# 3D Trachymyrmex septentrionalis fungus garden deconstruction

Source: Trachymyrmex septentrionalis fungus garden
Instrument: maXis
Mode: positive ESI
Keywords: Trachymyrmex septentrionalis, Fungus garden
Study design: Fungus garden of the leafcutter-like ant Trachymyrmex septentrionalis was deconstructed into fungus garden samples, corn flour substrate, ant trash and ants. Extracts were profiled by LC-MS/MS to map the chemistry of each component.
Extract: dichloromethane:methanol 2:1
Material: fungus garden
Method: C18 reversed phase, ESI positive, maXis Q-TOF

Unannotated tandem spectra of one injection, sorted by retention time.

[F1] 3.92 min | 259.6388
107.0502 683; 126.0244 1378; 127.0314 1082; 152.0020 793; 185.0979 10000; 186.1055 2573;
202.1095 766; 208.1129 454; 229.0861 884; 230.0987 545

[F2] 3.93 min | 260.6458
102.0912 697; 107.0509 602; 121.0634 609; 123.1191 659; 126.0272 1388; 127.0315 2009;
170.0745 624; 185.0973 10000; 186.1039 1631; 202.1119 987

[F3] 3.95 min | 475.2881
217.1051 330; 275.1090 10000; 276.1115 531; 399.2696 619; 417.2777 585; 439.2660 1466;
440.2718 565; 457.2745 4495; 458.2812 755; 475.2874 9717

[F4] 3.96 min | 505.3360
105.0748 316; 119.0879 363; 137.1290 305; 177.0466 347; 185.0960 502; 241.1152 359;
260.1516 286; 305.1597 602; 400.2465 297; 505.3345 10000

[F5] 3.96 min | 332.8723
123.1154 1559; 145.0518 1837; 159.0677 2341; 160.0676 1017; 202.1077 10000; 216.1225 7651;
227.1416 1626; 228.1250 1469; 245.1510 1310; 324.2227 1024

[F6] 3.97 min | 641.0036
151.0749 883; 185.1616 734; 337.2124 836; 509.2290 1069; 584.1121 753; 601.9565 1273;
602.0236 10000; 603.0285 1710; 638.2690 1003; 641.0008 1710

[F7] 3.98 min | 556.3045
126.0273 1021; 149.0981 677; 153.0440 628; 184.0967 792; 185.0995 10000; 186.1015 912;
187.0984 726; 216.1179 1174; 324.2129 928; 512.3265 923

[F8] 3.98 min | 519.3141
261.1310 848; 319.1377 9805; 320.1387 1135; 321.1451 362; 461.3116 586; 483.2921 2014;
484.2958 723; 501.3042 5054; 502.3090 1005; 519.3130 10000

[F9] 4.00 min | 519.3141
145.0501 362; 261.1264 465; 319.1370 10000; 320.1413 923; 461.3061 851; 483.2925 2018;
484.2979 935; 501.3026 5161; 502.3068 1511; 519.3153 9824

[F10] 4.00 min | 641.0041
127.0400 811; 136.9246 792; 138.0646 860; 517.9971 988; 540.0126 1232; 558.3151 792;
582.0165 2014; 602.0232 10000; 603.0265 1583; 640.9946 1300

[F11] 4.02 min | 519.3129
185.0920 620; 293.2094 643; 319.1367 8130; 320.1393 1223; 443.2998 742; 461.2961 794;
483.2914 1919; 501.3022 3303; 502.3127 1628; 519.3113 10000

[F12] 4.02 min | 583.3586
123.1171 2815; 168.1365 1053; 202.1081 1136; 216.1250 10000; 217.1294 1298; 242.1398 1589;
286.1666 792; 369.2372 4976; 370.2413 2773; 583.3540 2063

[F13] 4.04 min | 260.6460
107.0500 1398; 126.0255 3137; 127.0332 4912; 170.0746 3091; 177.1276 2512; 185.0978 10000;
186.1052 5142; 229.0882 2255; 230.0939 1940; 235.1328 2820

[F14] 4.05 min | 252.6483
95.0883 1093; 126.0262 1704; 127.0342 10000; 170.0747 1628; 171.0230 1732; 185.0985 3560;
186.1064 8320; 187.1047 1285; 229.0891 1229; 230.0954 1648

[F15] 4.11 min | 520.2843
185.1008 2036; 186.1036 1294; 229.0875 899; 261.1412 1556; 292.2047 942; 399.2071 1449;
417.2199 10000; 418.2213 1978; 433.2142 1403; 476.2907 1486

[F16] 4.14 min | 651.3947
159.1021 341; 187.1474 448; 268.0988 718; 293.3318 312; 451.2090 1260; 452.2090 378;
576.1995 331; 633.3803 2179; 634.3835 803; 651.3954 10000

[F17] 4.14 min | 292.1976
102.0941 2930; 123.1165 4507; 145.0517 2360; 177.1296 1898; 185.0957 1539; 202.1082 10000;
203.1176 1511; 216.1214 2949; 217.1303 1696; 235.1333 2037

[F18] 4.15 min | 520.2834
177.1275 1359; 185.1024 2329; 207.0983 1484; 235.1377 1947; 261.1391 1609; 292.2023 2861;
399.2138 3562; 417.2210 10000; 418.2189 3518; 476.3008 2335

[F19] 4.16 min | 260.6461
107.0509 1942; 126.0260 3748; 127.0323 1876; 170.0752 3430; 177.1278 3486; 185.0983 10000;
186.1030 2092; 229.0879 2126; 235.1325 4766; 236.1378 1212

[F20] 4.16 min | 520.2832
127.0364 1455; 185.0978 1289; 235.1348 1284; 261.1413 1926; 399.2057 2223; 417.2211 10000;
418.2132 2418; 419.2258 1224; 433.2112 1881; 461.2047 1605

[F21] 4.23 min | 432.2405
95.0493 2454; 149.0959 2520; 163.1125 3926; 175.0974 1896; 191.1092 2239; 209.1165 9058;
229.1969 2048; 242.1200 7578; 275.1096 2363; 293.2095 10000

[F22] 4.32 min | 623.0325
393.9699 2198; 413.9747 1461; 415.9721 1539; 455.9865 1928; 475.9933 2269; 477.9892 4029;
540.0057 10000; 541.0112 1219; 558.0159 3500; 623.0317 9420

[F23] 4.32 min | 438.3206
95.0895 1414; 184.1711 603; 195.1382 1407; 298.1989 3040; 299.2092 1747; 338.2351 10000;
339.2342 1426; 342.2447 1017; 388.2437 673; 438.3212 4822

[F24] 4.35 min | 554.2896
95.0624 1809; 154.1360 1974; 168.1160 1243; 197.1164 1750; 198.1241 10000; 199.1243 1362;
212.1043 1895; 261.0588 941; 387.2589 1578; 388.2645 875

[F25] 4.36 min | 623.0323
393.9698 1823; 413.9764 1359; 415.9714 1249; 455.9872 1698; 475.9932 2248; 477.9890 4241;
540.0055 9417; 541.0094 1228; 558.0179 2896; 623.0328 10000

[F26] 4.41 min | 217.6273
121.0659 1985; 126.0266 4983; 127.0332 10000; 128.0352 1791; 147.0796 1453; 149.0989 1909;
185.0980 1537; 186.1082 3489; 191.1430 7441; 193.0667 1511

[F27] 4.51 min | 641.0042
166.1541 708; 197.1271 719; 216.1226 1057; 225.0106 740; 227.9933 708; 371.9774 761;
499.0291 719; 602.0233 10000; 603.0213 1849; 641.0017 1448

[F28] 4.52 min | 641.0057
201.1239 1254; 216.1203 1223; 217.0845 790; 315.2144 969; 455.9814 1149; 540.0083 875;
581.9496 864; 602.0233 10000; 603.0163 1317; 641.0057 1613

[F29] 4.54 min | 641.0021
167.1084 770; 205.1187 816; 272.0750 779; 306.1691 816; 455.9844 1109; 562.0035 751;
602.0223 10000; 603.0264 1311; 622.0177 1063; 641.0013 990

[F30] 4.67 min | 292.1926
102.0915 2661; 123.1192 1443; 145.0514 2927; 169.0964 974; 185.1059 898; 202.1082 10000;
203.1104 1532; 216.1244 1586; 245.1485 2512; 285.1883 728

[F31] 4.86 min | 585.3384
123.1180 1404; 159.0664 1246; 202.1084 1626; 216.1239 10000; 217.1290 1805; 324.2183 1407;
325.2215 638; 371.2180 3958; 372.2208 811; 585.3404 1445

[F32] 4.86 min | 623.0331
393.9701 2359; 413.9764 1452; 415.9722 1368; 455.9870 2072; 475.9946 2325; 477.9893 4252;
540.0062 10000; 541.0086 1333; 558.0168 3581; 623.0315 9766

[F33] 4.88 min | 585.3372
102.0935 751; 123.1197 1208; 159.0666 1467; 202.1078 775; 216.1246 10000; 217.1237 1777;
242.1360 1383; 371.2226 926; 558.0104 938; 585.3388 751

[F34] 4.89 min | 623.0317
393.9698 2292; 413.9765 1552; 415.9725 1431; 455.9867 2157; 475.9933 2155; 477.9887 3779;
540.0054 10000; 541.0084 1217; 558.0170 3312; 623.0314 8885

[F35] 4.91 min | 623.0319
331.9545 1159; 393.9720 2129; 413.9777 1185; 415.9754 1450; 455.9892 1674; 475.9935 2030;
477.9902 3965; 540.0063 9514; 558.0172 3247; 623.0329 10000

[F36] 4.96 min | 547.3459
202.1093 316; 305.1559 612; 363.1604 4744; 364.1657 1191; 365.1661 430; 471.3290 401;
489.3412 370; 529.3336 6274; 530.3331 1945; 547.3443 10000

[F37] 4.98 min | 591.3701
349.1891 274; 407.1884 2908; 408.1951 281; 515.3541 468; 533.3719 361; 573.3590 4163;
574.3634 991; 575.3685 508; 576.3691 246; 591.3724 10000

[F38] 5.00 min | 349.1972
123.1183 632; 197.1662 638; 202.1039 1454; 217.0758 736; 247.0783 607; 313.1827 1037;
331.1824 2393; 332.9476 889; 347.1818 6436; 349.1964 10000

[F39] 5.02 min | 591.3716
239.1374 165; 349.1810 348; 407.1909 2822; 408.1927 717; 515.3517 246; 533.3670 497;
534.3645 213; 573.3607 4258; 574.3591 1459; 591.3738 10000

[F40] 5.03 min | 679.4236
349.2018 241; 365.1627 237; 369.1358 220; 406.1628 205; 409.0911 210; 495.2347 676;
591.4398 200; 661.4087 1122; 662.4147 698; 679.4250 10000

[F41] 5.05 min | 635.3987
365.1456 138; 367.1778 181; 393.2110 161; 451.2159 860; 452.2258 138; 577.4025 391;
617.3871 2244; 618.3865 749; 619.3885 218; 635.3978 10000

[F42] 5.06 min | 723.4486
149.1011 604; 197.0760 531; 425.1442 480; 463.1832 778; 471.1401 495; 539.2609 982;
622.0242 495; 665.4442 909; 705.4368 851; 723.4494 10000

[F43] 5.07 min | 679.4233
295.0941 268; 347.0596 146; 367.1749 139; 495.2360 632; 621.4083 226; 661.4177 1389;
662.4197 554; 663.4445 148; 677.4236 156; 679.4246 10000

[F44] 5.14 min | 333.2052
110.9652 462; 121.1058 544; 181.1090 411; 195.0965 519; 202.1086 2164; 216.1037 424;
271.1250 785; 275.1671 494; 318.1238 443; 333.2008 10000

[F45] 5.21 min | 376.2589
208.1446 508; 209.1281 2338; 218.1285 1019; 275.1746 1152; 292.2009 3208; 293.1856 1871;
302.1848 3748; 303.1880 573; 358.2470 389; 376.2572 10000

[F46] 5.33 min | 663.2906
151.1482 793; 261.1119 803; 263.2356 966; 333.2038 1592; 334.2093 750; 335.2205 4609;
336.2263 1169; 337.2369 3025; 337.2734 10000; 338.2788 2205

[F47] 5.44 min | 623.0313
331.9536 1284; 393.9683 2272; 413.9742 1429; 415.9710 1591; 455.9857 1981; 475.9932 2341;
477.9886 3705; 540.0056 9796; 558.0152 3068; 623.0323 10000

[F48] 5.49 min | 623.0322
331.9528 1096; 393.9693 1813; 413.9764 1376; 415.9712 1336; 455.9871 1933; 475.9922 1805;
477.9883 3612; 540.0051 10000; 558.0172 3044; 623.0316 9171

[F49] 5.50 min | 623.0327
393.9702 2052; 413.9767 1298; 415.9723 1374; 455.9893 1974; 475.9938 2270; 477.9891 3629;
540.0063 10000; 541.0084 1268; 558.0171 3260; 623.0324 9250

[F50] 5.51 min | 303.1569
106.0696 2296; 106.0907 3459; 107.0848 2925; 133.0678 2643; 143.0936 2359; 163.1525 2201;
189.0943 3240; 231.1454 5126; 255.2273 2296; 284.2931 10000

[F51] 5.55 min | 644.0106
186.1050 1467; 230.0925 1072; 331.1863 10000; 332.1919 2598; 333.2042 2086; 335.2207 5654;
336.2209 1000; 363.2158 3071; 365.1623 1353; 644.0078 928

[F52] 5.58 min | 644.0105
313.1738 569; 331.1888 10000; 332.1899 3821; 333.2035 9067; 334.2069 1903; 335.2200 4768;
336.2177 611; 337.2746 382; 363.2055 408; 644.0018 646

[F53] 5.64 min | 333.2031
128.0914 634; 134.0715 727; 145.0556 1100; 202.1048 1859; 243.0926 623; 259.1288 758;
308.1729 841; 324.2128 768; 331.1920 779; 333.2019 10000

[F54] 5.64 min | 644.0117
333.2014 10000; 334.1602 771; 334.2073 1107; 334.2697 1416; 335.2192 1652; 347.1545 889;
353.1712 998; 363.2127 1252; 602.0214 1588; 644.0038 1707

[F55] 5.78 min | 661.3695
331.1834 869; 349.1567 962; 351.1710 995; 351.2012 768; 353.1257 1046; 353.1705 10000;
354.1711 1257; 367.1765 970; 383.1775 953; 602.0455 785

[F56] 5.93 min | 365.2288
160.0706 486; 202.1067 491; 223.0933 739; 224.0992 723; 225.1094 4045; 253.1012 486;
284.1819 609; 360.1792 442; 363.2082 679; 365.2308 10000

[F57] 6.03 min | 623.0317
331.9523 1137; 393.9709 1946; 413.9771 1475; 415.9706 1393; 455.9861 1985; 475.9920 2208;
477.9881 3728; 540.0056 9852; 558.0163 2906; 623.0319 10000

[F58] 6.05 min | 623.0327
393.9713 2195; 413.9750 1543; 415.9735 1557; 455.9880 1909; 475.9918 2213; 477.9886 4084;
540.0062 9905; 541.0069 1264; 558.0147 3812; 623.0327 10000

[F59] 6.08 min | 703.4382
175.1075 214; 208.1078 154; 247.1299 508; 275.1249 10000; 276.1294 1780; 330.2132 224;
345.2053 171; 346.2119 162; 363.2128 2656; 364.2179 526

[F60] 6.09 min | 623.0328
331.9533 1825; 393.9691 3045; 413.9769 1907; 415.9726 1705; 455.9855 2427; 475.9921 3133;
477.9889 4417; 540.0057 10000; 558.0162 3959; 623.0320 6404

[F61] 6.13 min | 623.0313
351.9608 1020; 393.9702 1954; 413.9753 1386; 415.9760 1149; 455.9873 2183; 475.9930 2071;
477.9884 3766; 540.0061 10000; 558.0154 2853; 623.0323 9107

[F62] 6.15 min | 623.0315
393.9670 2045; 413.9774 1151; 415.9735 1403; 455.9879 1835; 475.9923 1995; 477.9885 3986;
540.0045 9424; 541.0110 988; 558.0162 2968; 623.0303 10000

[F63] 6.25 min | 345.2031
102.0903 299; 105.0277 343; 119.0517 410; 145.0513 643; 165.1258 273; 202.1099 1497;
216.1218 312; 311.2872 850; 317.2157 621; 345.2018 10000

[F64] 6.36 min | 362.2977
102.0938 4890; 123.1184 2590; 202.1098 1466; 275.1201 606; 283.2613 9189; 284.1841 739;
284.2731 1245; 302.1974 5981; 340.3215 10000; 341.3162 1024

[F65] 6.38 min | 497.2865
184.0745 1730; 229.0843 1597; 325.2129 1821; 353.2043 2479; 354.2108 1226; 371.2195 5420;
372.2194 2262; 373.2226 560; 394.2960 581; 497.2877 10000

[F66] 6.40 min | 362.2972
102.0948 5894; 103.0925 1423; 123.1186 4460; 202.1091 3364; 283.2629 7988; 284.2662 2040;
302.1983 6729; 303.2055 1432; 340.3236 10000; 341.3212 2302

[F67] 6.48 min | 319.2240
102.0969 1027; 112.1188 425; 123.1161 432; 145.0526 450; 197.1368 425; 202.1098 583;
216.1237 663; 259.0886 693; 317.2914 614; 319.2227 10000

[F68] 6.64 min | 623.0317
331.9539 1266; 393.9717 2274; 413.9774 1475; 415.9713 1318; 455.9875 2278; 475.9942 2594;
477.9897 4009; 540.0062 10000; 558.0179 3128; 623.0330 9220

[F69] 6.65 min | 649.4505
107.0502 1538; 143.0875 648; 151.1133 549; 163.1072 854; 215.0924 540; 253.1584 657;
300.2010 540; 467.3260 1501; 647.4839 980; 649.4493 10000

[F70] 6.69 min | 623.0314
393.9705 2175; 413.9782 1525; 415.9725 1512; 455.9892 1719; 475.9945 2062; 477.9894 3827;
540.0063 10000; 541.0130 1124; 558.0183 2742; 623.0329 9356

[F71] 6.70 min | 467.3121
109.1018 630; 186.1064 648; 206.1000 846; 322.2002 695; 323.1893 658; 338.2177 827;
413.2859 639; 449.3019 752; 465.2850 1241; 467.3086 10000

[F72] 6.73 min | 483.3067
163.0740 5640; 201.0875 2260; 301.1416 1487; 309.2189 2260; 325.2114 2510; 341.1753 1364;
423.2480 5718; 437.3028 3313; 465.2937 1846; 483.3055 10000

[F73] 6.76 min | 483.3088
160.0450 1552; 163.0729 3997; 164.0771 1199; 313.1475 1322; 395.2518 1227; 423.2488 5015;
424.2555 1427; 437.3081 1399; 438.3126 1608; 483.3049 10000

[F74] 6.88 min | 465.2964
107.0867 1422; 124.1197 1422; 133.1050 1753; 167.1454 1505; 200.1691 1588; 216.1403 1505;
263.1318 1649; 310.2799 2578; 366.3336 2166; 465.2933 10000

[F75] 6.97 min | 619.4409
331.9551 1187; 393.9700 1799; 413.9772 1488; 415.9728 1292; 455.9846 1664; 475.9939 1906;
477.9877 3611; 540.0074 9746; 558.0172 2822; 619.4391 10000

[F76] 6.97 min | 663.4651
184.0737 1350; 202.1035 759; 229.0923 790; 325.2071 652; 498.3009 698; 519.2526 1381;
520.2633 613; 622.0287 820; 661.4220 744; 663.4694 10000

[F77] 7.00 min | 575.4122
101.0688 163; 185.0996 133; 229.0813 190; 230.0916 118; 307.1089 280; 363.1670 116;
364.3165 161; 519.2614 1497; 520.2631 352; 575.4136 10000

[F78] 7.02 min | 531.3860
202.1069 195; 251.0472 1088; 251.1080 213; 307.1087 3086; 308.1130 184; 349.1843 133;
363.1685 3120; 399.2896 130; 419.2436 456; 531.3866 10000

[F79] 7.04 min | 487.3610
107.0497 286; 121.1011 343; 125.0947 270; 169.0796 266; 173.0968 323; 263.0612 319;
335.1856 363; 361.1935 367; 373.2043 282; 487.3590 10000

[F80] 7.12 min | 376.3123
102.0939 8491; 107.0880 850; 123.1190 3892; 140.1451 701; 302.1953 5840; 303.1988 873;
311.2933 8438; 312.2961 945; 368.3508 10000; 369.3575 2281

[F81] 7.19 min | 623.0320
393.9715 2002; 413.9756 1325; 415.9726 1381; 455.9873 1880; 475.9932 2255; 477.9890 3309;
540.0052 10000; 541.0055 1238; 558.0157 2870; 623.0319 9166

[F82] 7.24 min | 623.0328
393.9695 2443; 413.9771 1347; 415.9720 1598; 455.9857 2109; 475.9940 2405; 477.9893 3986;
540.0074 9708; 541.0076 1228; 558.0153 3576; 623.0321 10000

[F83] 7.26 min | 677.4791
172.1116 313; 190.0408 316; 260.1414 305; 331.2323 384; 344.1994 362; 449.3039 358;
481.2299 316; 481.2928 456; 643.3910 373; 677.4813 10000

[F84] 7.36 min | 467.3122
177.0411 468; 282.1846 546; 311.2924 4441; 312.2923 1515; 328.3327 494; 339.0926 540;
356.3191 488; 368.3512 10000; 369.3591 1437; 467.3137 7026

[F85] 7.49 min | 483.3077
355.2259 511; 357.2401 3982; 358.2401 1611; 447.2896 811; 465.3026 630; 466.3035 754;
480.5483 2791; 481.2710 516; 481.5466 1702; 483.3054 10000

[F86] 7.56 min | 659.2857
185.1026 617; 185.1648 641; 247.0959 5771; 264.1032 715; 316.1927 641; 333.2332 773;
336.1834 649; 340.3267 707; 638.4069 847; 659.2912 10000

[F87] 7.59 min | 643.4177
189.1266 776; 219.1008 858; 247.0945 6099; 247.1311 3020; 248.0992 10000; 275.0814 916;
331.1901 845; 347.1840 998; 349.1984 1042; 641.4164 744

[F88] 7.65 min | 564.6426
102.0929 150; 307.2213 152; 311.2996 144; 312.3689 350; 407.2651 146; 489.3570 142;
548.5776 144; 561.4907 142; 562.6356 243; 564.6404 10000

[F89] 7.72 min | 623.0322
393.9685 1790; 413.9765 1059; 415.9731 1432; 455.9862 2107; 475.9932 1858; 477.9878 3622;
540.0048 10000; 541.0049 1201; 558.0151 3414; 623.0309 9255

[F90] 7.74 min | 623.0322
393.9702 2032; 413.9758 1504; 415.9738 1492; 455.9867 1558; 475.9927 2197; 477.9881 3686;
540.0063 10000; 541.0071 1260; 558.0179 3009; 623.0330 9741

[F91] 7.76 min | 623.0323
331.9523 1439; 393.9703 1887; 413.9760 1217; 415.9720 1657; 455.9867 2020; 475.9950 2434;
477.9896 3915; 540.0067 10000; 558.0169 3729; 623.0315 9374

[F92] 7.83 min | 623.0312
331.9523 1450; 393.9702 2296; 413.9755 1485; 415.9727 1892; 455.9868 2124; 475.9934 2674;
477.9881 3936; 540.0063 10000; 558.0154 3608; 623.0327 9534

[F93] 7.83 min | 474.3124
174.0325 200; 250.0627 3950; 251.0663 478; 306.1261 8423; 307.1280 1077; 362.1866 10000;
363.1867 2339; 364.1941 432; 418.2494 1057; 419.2528 458

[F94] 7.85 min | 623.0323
393.9704 2135; 413.9764 1565; 415.9698 1419; 455.9868 2063; 475.9929 2384; 477.9887 4785;
540.0048 9536; 541.0076 1320; 558.0170 3611; 623.0317 10000

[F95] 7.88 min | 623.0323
393.9696 2369; 413.9774 1633; 415.9730 1364; 455.9843 1957; 475.9914 2167; 477.9884 3741;
540.0059 9871; 541.0066 1377; 558.0150 3294; 623.0308 10000

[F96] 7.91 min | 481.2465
184.1334 181; 202.1078 212; 235.0413 170; 275.0799 961; 284.3359 247; 309.1186 270;
425.1853 1154; 426.1933 229; 479.3006 183; 481.2471 10000

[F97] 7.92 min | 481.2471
109.1045 926; 205.0748 491; 217.1263 498; 235.0503 456; 243.1843 632; 253.0535 477;
422.2349 582; 425.1842 1298; 447.2971 463; 481.2457 10000

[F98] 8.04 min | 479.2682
138.0929 1473; 187.0996 2063; 203.1053 1724; 215.1066 1792; 219.2243 1520; 233.2270 2131;
256.2980 5645; 335.1913 2358; 364.1873 1565; 479.2664 10000

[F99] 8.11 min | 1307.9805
451.3170 10000; 452.3215 2935; 453.3249 543; 469.3286 2306; 470.3296 646; 471.3359 103;
492.3421 168; 879.6509 469; 880.6481 389; 881.6664 132

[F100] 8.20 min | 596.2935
441.2188 145; 497.2784 568; 498.2801 235; 499.2779 57; 592.6803 141; 593.6787 759;
594.6796 284; 596.2947 10000

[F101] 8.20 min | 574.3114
116.0184 10000; 147.1183 2496; 203.1074 2155; 259.1679 2925; 347.1750 4622; 403.2405 2499;
445.1948 6445; 487.2085 2115; 543.2659 5693; 544.2710 2808

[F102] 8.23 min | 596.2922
124.0879 242; 497.2858 446; 498.2790 261; 537.3100 323; 592.6732 3364; 593.3347 618;
593.6768 10000; 594.3462 754; 594.6770 3015; 596.2928 7046

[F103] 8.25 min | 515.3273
197.0371 1394; 215.0467 829; 291.0766 5088; 292.0847 498; 347.1382 8184; 348.1433 1307;
403.2022 10000; 404.2072 1608; 459.2630 1960; 460.2674 630

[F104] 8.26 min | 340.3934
256.2624 586; 257.2690 161; 298.3094 1077; 299.3137 156; 338.3458 150; 340.3929 10000

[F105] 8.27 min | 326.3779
109.1075 715; 137.0994 507; 160.1295 515; 225.1113 930; 284.2902 815; 284.3308 3667;
291.1191 523; 306.3106 1068; 324.3257 5259; 326.3759 10000

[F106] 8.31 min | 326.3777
174.1024 447; 241.8586 469; 259.1737 433; 270.2955 462; 284.3297 945; 285.3275 433;
306.2552 534; 309.3154 757; 324.3192 1061; 326.3749 10000

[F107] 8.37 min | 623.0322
393.9706 2306; 413.9767 1259; 415.9723 1720; 455.9850 1691; 475.9932 2334; 477.9884 4366;
540.0054 10000; 541.0079 1080; 558.0168 3333; 623.0321 9991

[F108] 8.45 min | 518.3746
249.0677 721; 305.1291 2981; 306.1328 526; 361.1925 10000; 362.1950 2159; 363.1996 352;
417.2547 2993; 418.2597 799; 473.3177 1451; 474.3205 392

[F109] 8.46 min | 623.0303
331.9529 1311; 393.9690 1742; 413.9778 1315; 415.9731 1301; 455.9850 1632; 475.9921 2470;
477.9867 3948; 540.0046 10000; 558.0150 3177; 623.0306 9653

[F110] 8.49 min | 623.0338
393.9684 1926; 413.9743 1441; 415.9696 1804; 455.9848 2383; 475.9910 2590; 477.9869 3760;
540.0035 10000; 541.0051 1226; 558.0153 3738; 623.0301 9061

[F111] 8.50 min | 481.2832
256.2978 92; 275.1132 66; 284.3348 54; 328.3603 86; 481.2836 10000

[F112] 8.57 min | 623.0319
331.9542 1382; 393.9699 2042; 415.9751 1361; 455.9875 1979; 475.9947 2141; 477.9878 3926;
540.0055 10000; 541.0097 1352; 558.0156 3430; 623.0312 9853

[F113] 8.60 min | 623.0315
331.9527 1177; 393.9697 1771; 413.9759 1510; 455.9866 1791; 475.9940 2108; 477.9879 3642;
540.0046 10000; 541.0092 1077; 558.0157 2708; 623.0323 9912

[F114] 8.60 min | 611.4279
123.1209 1198; 254.2448 1392; 291.1884 1517; 313.1754 3489; 317.2074 3386; 331.1847 4985;
396.3848 1243; 608.6728 10000; 609.6726 5117; 611.4208 6919

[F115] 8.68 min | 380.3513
96.0469 497; 98.0603 594; 110.0624 10000; 111.0680 1764; 185.1308 617; 254.1758 470;
320.3321 562; 348.3266 8667; 349.3303 2067; 380.3525 755

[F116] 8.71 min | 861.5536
259.1663 1425; 415.1724 10000; 471.2371 8418; 472.2413 1890; 527.2996 5840; 528.3073 2278;
563.2274 1931; 581.2383 1538; 619.2878 1958; 861.5640 5142

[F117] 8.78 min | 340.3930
102.0941 461; 107.0735 56; 109.1035 54; 116.1066 152; 135.1211 58; 142.1248 123;
242.2465 84; 256.2656 66; 338.3407 3242; 340.3927 10000

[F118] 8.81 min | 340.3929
100.0817 74; 111.1156 72; 135.1239 64; 149.1312 101; 159.1117 69; 321.3268 104;
322.3461 123; 324.2793 63; 338.3404 1692; 340.3932 10000
